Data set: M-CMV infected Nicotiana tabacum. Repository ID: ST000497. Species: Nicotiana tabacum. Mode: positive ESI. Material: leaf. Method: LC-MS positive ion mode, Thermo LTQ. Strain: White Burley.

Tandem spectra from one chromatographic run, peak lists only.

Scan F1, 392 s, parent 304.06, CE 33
110.96 2
199.17 21
271.95 2
285.20 2
286.16 14
286.95 100

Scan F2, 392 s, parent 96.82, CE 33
95.90 43
96.83 100

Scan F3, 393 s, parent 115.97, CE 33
83.82 100
86.81 2
96.84 7
115.95 73

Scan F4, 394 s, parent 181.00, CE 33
131.96 6
132.96 72
134.02 100
135.04 22
148.96 8
161.09 3
162.10 7
163.05 40
164.02 4

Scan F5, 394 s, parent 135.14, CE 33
72.79 2
73.97 1
88.96 56
90.66 2
102.79 2
106.95 8
115.94 3
117.04 4
118.03 1
134.98 100

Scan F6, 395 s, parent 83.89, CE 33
83.10 2
83.87 100

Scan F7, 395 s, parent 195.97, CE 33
163.79 100
181.81 4

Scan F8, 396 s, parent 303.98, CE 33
111.06 2
199.11 21
270.91 2
285.64 2
286.83 100

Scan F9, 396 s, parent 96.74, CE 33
95.90 46
96.88 100

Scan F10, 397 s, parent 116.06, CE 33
83.14 3
83.84 100
86.85 3
96.93 8
115.83 79

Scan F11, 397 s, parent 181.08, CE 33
132.17 8
133.10 73
134.01 100
135.01 22
148.95 7
161.16 2
162.15 6
163.07 30
164.17 3

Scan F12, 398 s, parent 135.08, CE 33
73.94 2
88.96 50
90.95 2
101.93 2
106.07 1
106.85 8
115.89 3
117.03 7
117.95 2
135.00 100

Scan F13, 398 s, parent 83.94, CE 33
83.87 100

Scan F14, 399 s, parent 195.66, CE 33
163.73 100
177.11 2
181.66 5

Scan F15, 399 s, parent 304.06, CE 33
110.99 2
199.14 24
272.11 2
285.54 3
286.34 22
287.02 100

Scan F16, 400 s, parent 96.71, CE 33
95.89 41
96.89 100

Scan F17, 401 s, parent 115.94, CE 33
82.81 2
83.84 100
86.83 4
96.95 9
97.99 2
115.89 85

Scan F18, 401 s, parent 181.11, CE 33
132.00 5
133.06 69
134.07 100
135.08 26
148.87 8
160.90 2
161.91 6
163.05 35
164.01 4

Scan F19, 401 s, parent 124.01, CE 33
67.89 6
94.87 5
106.79 100
124.01 66

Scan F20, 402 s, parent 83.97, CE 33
54.91 1
73.90 1
83.78 100

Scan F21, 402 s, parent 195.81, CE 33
163.22 10
163.92 100
177.00 2
177.99 2
181.66 6

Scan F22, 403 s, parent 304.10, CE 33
199.05 19
285.49 2
286.78 100

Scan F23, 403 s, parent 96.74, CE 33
78.95 1
96.97 100

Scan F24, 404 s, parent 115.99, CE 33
83.89 100
86.92 4
87.97 2
96.92 12
97.88 2
115.86 83

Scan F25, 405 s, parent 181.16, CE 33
131.91 4
133.02 64
134.05 100
135.00 27
135.99 2
149.06 7
160.80 2
161.96 5
163.04 23
163.97 4

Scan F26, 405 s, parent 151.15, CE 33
88.81 5
107.00 6
109.03 5
122.11 21
123.00 100
124.13 15
131.87 24
132.85 43
134.00 8
151.05 36

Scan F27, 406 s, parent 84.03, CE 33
83.89 100

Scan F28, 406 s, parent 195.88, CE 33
163.81 100
176.97 3
177.97 3
181.82 5

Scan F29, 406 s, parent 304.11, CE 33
199.08 22
285.43 3
286.39 29
287.04 100

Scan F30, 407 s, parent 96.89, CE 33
78.87 1
96.89 100

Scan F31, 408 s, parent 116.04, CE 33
83.15 4
83.79 100
86.87 4
87.97 3
96.90 14
97.91 3
115.97 80

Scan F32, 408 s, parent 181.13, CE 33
132.09 5
133.07 62
134.07 100
135.03 28
136.03 2
148.97 7
160.98 2
162.07 6
162.97 23
164.14 3

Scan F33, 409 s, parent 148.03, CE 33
73.98 7
100.94 16
101.95 39
114.91 4
118.91 5
120.83 10
128.92 73
129.83 100
130.94 26
148.06 6

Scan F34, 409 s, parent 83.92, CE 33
55.00 1
83.79 100

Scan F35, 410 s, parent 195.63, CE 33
163.18 25
163.95 100
177.05 7
177.98 5
179.02 3
181.83 4

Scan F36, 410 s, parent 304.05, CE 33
199.06 18
285.38 3
286.83 100

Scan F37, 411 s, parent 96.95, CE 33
68.96 1
78.90 3
96.88 100

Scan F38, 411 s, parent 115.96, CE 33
83.87 100
86.98 6
88.02 3
96.91 18
97.91 3
115.96 84

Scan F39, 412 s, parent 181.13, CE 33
132.14 5
133.01 61
134.07 100
135.04 29
136.06 2
148.72 6
160.92 3
161.92 5
162.98 28
164.01 4

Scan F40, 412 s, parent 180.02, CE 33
132.01 26
133.01 99
134.07 80
135.13 23
146.82 6
150.96 9
152.05 5
160.96 10
162.05 16
163.03 100

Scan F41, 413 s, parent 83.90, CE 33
83.09 2
83.90 100

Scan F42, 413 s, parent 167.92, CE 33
83.86 30
85.00 7
121.01 50
122.00 28
134.88 15
138.88 18
139.96 25
148.96 42
149.92 100
151.01 54

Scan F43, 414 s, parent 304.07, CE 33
199.10 18
285.76 8
286.93 100

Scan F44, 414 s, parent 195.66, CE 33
149.00 3
162.96 38
163.83 100
167.06 2
177.10 16
178.03 13
179.09 6
181.86 4

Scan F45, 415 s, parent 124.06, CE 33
67.83 7
94.88 3
106.77 100
123.98 70

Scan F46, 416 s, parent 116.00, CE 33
83.94 100
86.94 5
87.94 3
96.82 12
97.86 2
115.94 85

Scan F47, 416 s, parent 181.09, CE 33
132.14 5
133.06 62
134.05 100
135.05 24
149.04 3
160.92 3
162.06 6
162.97 30
164.14 5

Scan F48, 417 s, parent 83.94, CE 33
83.89 100

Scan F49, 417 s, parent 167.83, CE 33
83.88 63
84.94 10
120.98 54
122.03 23
134.95 15
139.00 23
140.06 29
148.94 47
149.88 100
151.05 65

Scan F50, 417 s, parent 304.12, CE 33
110.99 2
199.20 25
286.45 45
287.06 100

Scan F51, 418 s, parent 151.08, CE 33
88.97 5
107.07 4
122.00 18
123.06 100
124.10 13
131.11 5
131.85 52
132.92 38
133.88 6
151.08 35

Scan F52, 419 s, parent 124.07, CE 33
67.85 7
94.89 3
106.01 7
106.99 100
123.90 69

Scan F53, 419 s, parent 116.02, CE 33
83.89 100
86.95 5
88.03 3
96.87 14
97.94 4
115.98 82

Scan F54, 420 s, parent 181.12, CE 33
132.17 5
133.06 61
134.04 100
135.10 28
136.06 3
148.93 2
160.92 2
161.98 6
163.08 25
164.02 5

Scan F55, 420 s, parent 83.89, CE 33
83.88 100

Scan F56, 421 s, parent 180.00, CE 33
123.09 4
131.88 14
132.93 68
134.03 53
135.01 20
146.84 5
150.95 8
160.99 14
162.01 19
163.05 100

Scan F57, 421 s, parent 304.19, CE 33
198.98 21
286.38 21
287.04 100

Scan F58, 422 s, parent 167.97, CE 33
83.90 37
84.96 7
120.90 34
121.93 22
122.92 6
139.15 15
139.96 18
148.86 34
149.77 100
150.98 59

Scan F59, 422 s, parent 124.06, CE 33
67.85 9
78.91 2
94.94 2
106.36 19
107.07 100
123.86 87

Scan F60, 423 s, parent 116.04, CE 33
83.89 100
86.83 5
87.95 3
96.89 13
97.85 3
98.96 2
115.95 81

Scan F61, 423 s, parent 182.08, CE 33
133.04 47
134.00 100
135.02 38
136.14 5
161.92 3
162.96 6
163.87 15
164.97 3

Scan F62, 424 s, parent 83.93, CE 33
83.82 100

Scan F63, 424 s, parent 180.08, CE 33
122.88 4
131.90 14
132.99 82
133.99 89
134.96 29
151.00 8
160.93 13
162.10 24
162.94 100
180.08 4

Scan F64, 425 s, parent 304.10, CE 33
110.91 3
199.03 26
286.38 49
287.06 100

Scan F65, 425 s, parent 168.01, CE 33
83.89 31
84.87 10
120.99 34
121.94 22
123.02 7
139.10 10
140.06 16
149.05 29
149.88 100
151.00 55

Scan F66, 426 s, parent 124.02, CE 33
67.94 7
94.87 3
105.99 6
106.94 100
123.92 63

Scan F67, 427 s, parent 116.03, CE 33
83.85 100
86.97 4
87.93 3
96.86 12
97.92 4
98.91 2
115.87 72

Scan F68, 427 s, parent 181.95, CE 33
132.99 47
134.03 100
134.99 40
136.04 5
160.89 2
161.90 3
163.01 5
163.87 17
164.88 2

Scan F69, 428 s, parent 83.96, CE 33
74.01 1
83.84 100

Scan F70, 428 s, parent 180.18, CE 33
123.09 3
131.94 8
132.92 74
133.90 100
135.00 26
151.17 4
152.00 3
160.94 8
162.03 18
163.08 70

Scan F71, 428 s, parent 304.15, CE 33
199.10 16
285.35 4
286.74 100

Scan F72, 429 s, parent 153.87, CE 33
107.09 4
109.11 3
124.87 4
125.93 3
134.94 14
135.90 100
137.01 3
154.02 3

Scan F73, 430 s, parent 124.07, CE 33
67.94 6
94.84 3
106.13 7
106.95 100
123.87 66

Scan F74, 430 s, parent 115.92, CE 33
83.78 100
86.87 5
87.96 3
96.85 17
98.03 3
115.84 75

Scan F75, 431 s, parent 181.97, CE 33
133.01 44
133.95 100
134.97 36
136.01 5
161.93 3
162.93 4
163.83 18
165.05 3

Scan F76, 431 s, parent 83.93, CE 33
54.99 1
55.93 1
83.85 100

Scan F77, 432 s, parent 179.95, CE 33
122.85 5
131.93 17
133.01 63
133.95 51
135.01 18
151.04 8
152.07 6
160.97 14
162.06 26
163.04 100

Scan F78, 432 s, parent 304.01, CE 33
111.06 2
199.00 20
285.12 2
286.86 100

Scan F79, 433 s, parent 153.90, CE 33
94.98 2
106.98 4
108.95 3
124.85 5
125.96 2
135.12 21
135.86 100
136.90 4
154.08 4

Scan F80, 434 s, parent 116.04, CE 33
83.87 100
86.98 4
88.03 3
96.78 12
97.97 3
98.98 2
115.90 70

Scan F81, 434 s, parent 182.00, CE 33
133.05 53
134.05 100
135.11 41
136.05 6
161.92 3
162.99 6
163.91 26
165.03 4

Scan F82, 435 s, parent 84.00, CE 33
83.81 100

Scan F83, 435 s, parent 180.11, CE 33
123.00 4
132.09 13
133.09 86
134.05 100
135.05 28
150.82 5
161.00 15
161.96 19
163.02 91
180.15 3

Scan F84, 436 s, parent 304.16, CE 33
199.20 20
285.22 3
286.27 20
286.94 100

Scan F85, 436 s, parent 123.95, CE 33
67.98 8
78.93 3
94.94 3
106.08 10
107.04 100
123.91 83

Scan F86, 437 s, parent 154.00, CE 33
107.02 5
108.99 3
124.83 5
125.91 2
135.16 19
135.87 100
136.91 5
154.11 2

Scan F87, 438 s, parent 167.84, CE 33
83.91 57
84.99 9
120.89 61
122.03 30
123.15 10
139.00 28
140.14 31
149.10 63
150.07 95
151.06 100

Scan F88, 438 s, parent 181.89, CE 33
133.07 50
134.02 100
134.96 37
136.06 5
160.97 2
162.11 4
163.18 8
163.93 15
165.11 3

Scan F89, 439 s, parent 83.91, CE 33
83.86 100

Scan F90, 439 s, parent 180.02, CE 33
123.08 5
132.02 16
132.97 74
133.99 69
135.06 26
151.06 7
161.02 17
162.08 25
163.10 100
180.09 5

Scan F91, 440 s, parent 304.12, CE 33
199.09 18
285.97 13
286.94 100

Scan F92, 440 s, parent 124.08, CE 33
67.90 6
78.78 2
95.00 3
106.17 9
107.02 100
123.85 68

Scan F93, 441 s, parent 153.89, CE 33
106.98 4
108.93 3
125.02 4
125.88 3
135.08 20
135.80 100
136.96 3
153.91 5

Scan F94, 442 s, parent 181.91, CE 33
133.11 54
134.04 100
135.09 36
136.08 6
161.95 4
163.20 9
163.97 17
164.98 3

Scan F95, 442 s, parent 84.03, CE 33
83.85 100

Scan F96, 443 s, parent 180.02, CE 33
123.05 5
132.03 17
132.97 85
133.93 82
135.09 27
151.02 6
161.02 17
161.95 21
163.01 100
180.06 4

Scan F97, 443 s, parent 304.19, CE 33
110.86 2
199.12 21
285.27 4
286.39 30
287.00 100

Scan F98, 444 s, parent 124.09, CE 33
67.86 7
95.05 2
105.97 6
106.92 100
123.92 70

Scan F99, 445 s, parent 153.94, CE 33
106.93 5
108.97 3
125.02 5
126.02 3
135.18 25
135.88 100
136.97 4
153.92 4

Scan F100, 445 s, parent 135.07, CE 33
72.87 2
73.87 1
88.85 34
90.95 1
106.99 6
107.90 3
115.95 5
116.80 7
117.74 10
135.01 100

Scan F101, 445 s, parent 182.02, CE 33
133.06 55
134.08 100
135.04 44
136.02 6
160.88 2
161.98 4
163.20 7
163.93 25
165.02 5

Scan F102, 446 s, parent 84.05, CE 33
83.81 100

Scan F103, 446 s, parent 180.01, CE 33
123.03 4
132.03 22
133.08 77
134.03 61
134.96 25
150.95 7
152.00 4
161.02 18
162.00 23
163.10 100

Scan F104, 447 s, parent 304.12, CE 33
199.04 17
285.45 3
286.87 100

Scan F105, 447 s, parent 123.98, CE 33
67.79 8
79.00 2
94.99 3
106.06 8
107.00 100
123.83 73

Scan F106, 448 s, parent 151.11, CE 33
88.83 4
104.91 4
106.98 4
122.15 26
122.96 100
124.04 22
131.70 36
132.92 25
133.99 4
151.06 33

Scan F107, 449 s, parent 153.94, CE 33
106.94 4
109.08 3
124.99 5
125.99 3
134.98 15
135.80 100
137.02 4
154.04 4

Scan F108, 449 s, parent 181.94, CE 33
132.94 49
133.95 100
135.03 41
136.00 6
161.95 3
163.16 8
163.92 16
164.89 3

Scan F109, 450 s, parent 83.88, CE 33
83.90 100

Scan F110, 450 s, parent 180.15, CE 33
122.83 3
131.96 9
133.01 77
133.94 100
135.06 27
150.89 4
160.95 10
161.95 15
163.01 62
180.08 2
